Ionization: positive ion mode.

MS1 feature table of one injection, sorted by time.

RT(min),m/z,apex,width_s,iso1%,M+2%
8.90,153.981,8.5e0,6,-,-
8.91,143.963,2.2e1,5,-,-
8.93,145.932,1.1e1,5,-,-
8.93,114.968,9.1e0,2,-,-
8.94,182.986,1.5e1,6,-,-
8.96,236.942,9.1e0,3,-,-
8.96,275.202,3.9e1,4,-,-
8.96,334.241,1.8e1,3,-,-
8.97,184.987,1.8e1,7,-,-
8.98,113.012,1.0e1,4,-,-
8.99,186.962,4.0e1,5,-,-
8.99,433.238,3.1e1,4,-,-
8.99,171.999,1.6e1,3,-,-
9.00,141.965,4.4e1,3,-,-
9.01,404.216,1.1e1,4,-,-
9.01,113.015,9.1e0,8,-,-
9.02,486.105,1.5e1,5,-,-
9.03,105.069,2.9e1,5,-,-
9.03,171.996,1.7e1,8,-,-
9.04,141.961,3.6e1,3,-,-
9.04,425.147,1.5e1,5,-,-
9.07,337.276,1.3e1,5,-,-
9.07,467.266,2.5e1,7,-,-
9.07,121.065,2.1e1,6,-,-
9.08,165.988,1.1e1,4,-,-
9.08,147.071,1.1e1,4,-,-
9.12,486.104,1.9e1,4,47,-
9.12,449.254,1.4e1,4,-,-
9.12,489.106,1.3e1,7,-,-
9.14,281.111,1.7e1,4,-,-
9.16,111.984,2.7e1,23,-,-
9.16,169.980,1.8e1,9,-,-
9.16,145.929,1.0e1,9,-,-
9.16,159.970,9.5e0,5,-,-
9.17,466.221,2.9e1,8,-,-
9.17,154.991,2.8e1,12,-,-
9.17,795.347,2.4e1,5,-,-
9.17,487.107,1.2e1,3,-,-
9.17,140.997,1.1e1,7,-,-
9.18,425.140,2.2e1,7,-,-
